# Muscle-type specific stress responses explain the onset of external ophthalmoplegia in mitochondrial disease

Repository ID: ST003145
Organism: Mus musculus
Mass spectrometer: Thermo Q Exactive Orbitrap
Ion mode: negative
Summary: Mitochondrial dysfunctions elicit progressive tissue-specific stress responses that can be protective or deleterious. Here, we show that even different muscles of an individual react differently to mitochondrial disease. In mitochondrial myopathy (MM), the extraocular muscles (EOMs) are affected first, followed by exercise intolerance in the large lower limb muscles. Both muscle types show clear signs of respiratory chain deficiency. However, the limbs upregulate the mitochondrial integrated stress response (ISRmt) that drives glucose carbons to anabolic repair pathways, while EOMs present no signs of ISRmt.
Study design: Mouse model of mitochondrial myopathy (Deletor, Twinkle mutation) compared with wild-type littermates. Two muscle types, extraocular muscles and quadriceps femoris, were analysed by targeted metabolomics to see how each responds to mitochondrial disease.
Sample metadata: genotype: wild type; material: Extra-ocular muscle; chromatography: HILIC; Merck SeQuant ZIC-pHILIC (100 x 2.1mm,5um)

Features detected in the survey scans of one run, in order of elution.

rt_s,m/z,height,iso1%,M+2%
569,174.041,6.9e5,-,-
569,318.061,5.5e5,-,-
569,134.895,4.2e5,-,-
571,164.039,4.2e5,-,-
571,250.982,2.0e5,-,-
572,82.954,2.8e5,-,-
572,271.067,1.5e5,-,-
573,75.009,4.2e5,-,-
573,197.022,4.0e5,-,-
573,279.053,3.6e5,-,-
573,233.154,1.3e5,-,-
574,61.006,4.7e6,-,-
574,335.050,1.4e6,-,-
574,211.001,5.3e5,-,-
574,152.872,3.2e5,-,-
574,149.045,2.5e5,-,-
574,377.059,2.4e5,-,-
574,248.054,2.0e5,-,-
575,303.058,6.7e5,-,-
575,87.009,6.3e5,-,-
575,413.072,4.9e5,-,-
575,359.048,4.7e5,-,-
575,246.057,4.2e5,-,-
578,245.043,4.6e6,9,-
578,168.018,3.6e5,-,-
578,203.092,3.4e5,-,-
578,70.946,2.4e5,-,-
579,201.077,4.9e5,-,-
579,72.943,2.5e5,-,-
579,129.092,1.7e5,-,-
580,209.030,5.5e5,-,-
580,154.869,3.0e5,-,-
580,72.993,1.6e5,-,-
581,196.075,3.3e6,10,39
581,254.698,5.5e5,-,-
581,117.020,4.9e5,-,-
581,319.241,3.7e5,-,-
581,247.040,2.8e5,-,-
582,146.082,2.0e6,-,-
582,165.040,1.8e6,-,-
582,403.556,5.0e5,-,-
582,260.114,3.7e5,-,-
582,808.121,2.1e5,-,-
582,191.067,2.1e5,-,-
582,91.029,1.3e5,-,-
584,215.033,1.7e6,-,-
584,145.014,8.2e5,-,-
584,179.056,6.3e5,-,-
584,236.078,3.0e5,-,-
584,171.066,1.4e5,-,-
585,217.030,5.9e5,-,-
585,220.119,3.5e5,-,-
585,99.046,2.0e5,-,-
585,141.980,1.7e5,-,-
586,222.098,3.7e6,8,-
586,101.025,2.0e6,-,-
586,139.985,1.6e6,-,-
586,71.014,3.2e5,-,-
586,160.098,3.0e5,-,-
586,73.030,2.9e5,-,-
586,132.868,2.8e5,-,-
586,204.088,2.8e5,-,-
586,134.865,2.0e5,-,-
586,87.045,1.8e5,-,-
586,178.109,1.3e5,-,-
587,158.119,3.6e5,-,-
589,173.093,9.8e5,-,-
591,60.968,2.3e5,-,-
591,272.054,2.1e5,-,-
591,116.960,1.3e5,-,-
592,60.955,2.5e5,-,-
593,664.118,5.2e5,-,-
593,331.555,4.9e5,-,-
593,213.078,3.1e5,-,-
593,166.975,2.2e5,-,-
594,285.536,1.6e6,21,-
594,199.001,7.4e5,-,-
594,383.115,5.3e5,-,-
594,269.248,4.6e5,-,-
594,90.972,3.4e5,-,-
594,185.012,3.0e5,-,-
594,103.015,1.8e5,-,-
594,171.139,1.8e5,-,-
594,171.066,1.7e5,-,-
595,572.081,3.8e6,18,-
596,96.970,2.4e6,-,-
596,102.056,4.1e5,-,-
596,134.047,3.0e5,-,-
598,60.981,1.7e6,-,-
598,60.998,1.7e6,-,-
599,429.127,4.3e5,-,-
599,91.649,1.9e5,-,-
600,542.069,2.8e5,-,-
602,308.099,1.1e6,-,-
602,87.045,3.0e5,-,-
603,61.006,2.0e6,-,-
603,196.054,3.2e5,-,-
603,62.013,2.9e5,-,-
605,131.035,2.6e5,-,-
607,215.092,2.4e5,-,-
607,203.092,2.0e5,-,-
608,195.051,2.9e6,-,-
608,299.054,5.1e5,-,-
608,185.082,3.3e5,-,-
608,129.092,2.3e5,-,-
608,59.025,1.6e5,-,-
610,59.985,3.1e5,-,-
610,103.015,2.7e5,-,-
612,61.006,4.7e6,-,-
612,157.037,1.7e6,-,-
612,159.066,1.2e6,-,-
612,181.072,1.0e6,-,-
612,479.237,5.2e5,-,-
612,240.112,3.2e5,-,-
612,199.170,1.7e5,-,-
613,60.988,1.2e6,-,-
613,397.159,4.3e5,-,-
613,119.035,2.1e5,-,-
615,118.051,4.1e6,-,-
615,60.981,4.0e6,-,-
615,147.030,1.0e6,-,-
615,187.061,6.6e5,-,-
615,60.021,2.7e5,-,-
615,179.056,2.4e5,-,-
616,124.007,4.4e6,-,-
616,165.040,2.0e6,-,-
616,60.999,9.2e5,-,-
616,173.009,3.0e5,-,-
616,297.244,2.4e5,-,-
616,192.023,2.0e5,-,-
617,135.066,1.3e6,-,-
617,87.009,6.6e5,-,-
617,72.009,3.5e5,-,-
619,74.025,2.3e5,-,-
620,209.030,6.7e5,-,-
620,71.014,2.9e5,-,-
620,189.077,2.3e5,-,-
620,364.130,1.9e5,-,-
623,165.019,2.2e6,-,-
623,285.271,2.0e5,-,-
626,121.030,6.8e5,-,-
626,115.077,3.1e5,-,-
626,91.649,2.0e5,-,-
627,60.996,1.7e6,-,-
627,115.040,3.6e5,-,-
630,249.035,4.4e5,-,-
630,252.021,4.3e5,-,-
630,81.953,2.8e5,-,-
631,471.071,4.4e6,-,-
631,123.970,2.4e6,-,-
631,721.102,6.1e5,-,-
631,169.001,4.3e5,-,-
633,61.006,4.6e6,-,-
633,79.957,3.7e6,-,-
633,124.003,3.5e6,-,-
633,749.085,2.5e6,-,-
633,500.054,1.8e6,-,-
633,124.015,8.4e5,-,-
633,55.452,5.7e5,-,-
633,124.020,4.8e5,-,-
633,134.047,3.5e5,-,-
633,812.590,3.4e5,-,-
634,124.014,1.3e6,-,-
634,751.082,7.0e5,-,-
634,254.698,3.6e5,-,-
635,543.041,4.5e6,14,19
635,374.037,3.5e6,-,-
635,83.495,3.2e6,-,-
635,668.057,2.7e6,22,30
635,793.074,1.2e6,-,-
635,596.086,9.3e5,-,-
635,376.033,7.2e5,-,-
635,169.993,5.3e5,-,-
635,472.073,5.1e5,-,-
635,756.158,4.6e5,-,-
635,69.343,2.6e5,-,-
636,125.007,4.8e6,-,-
636,318.096,3.9e6,10,-
636,501.046,2.9e6,-,-
636,125.963,2.1e6,-,-
636,93.973,1.6e6,-,-
636,506.124,1.2e6,-,-
636,631.142,8.1e5,-,-
636,123.000,7.4e5,-,-
636,750.086,7.3e5,-,-
636,197.022,3.6e5,-,-
637,381.110,3.3e6,14,-
637,125.004,2.2e6,-,-
637,418.027,2.1e6,-,-
637,171.006,1.6e6,-,-
637,174.017,1.3e6,-,-
637,293.012,1.1e6,-,-
637,80.965,5.7e5,-,-
637,256.095,5.4e5,-,-
638,124.045,2.8e6,-,-
638,662.104,1.1e6,-,-
638,250.020,7.7e5,-,-
639,300.040,1.7e6,-,-
639,59.014,1.6e6,-,-
639,124.001,1.6e6,-,-
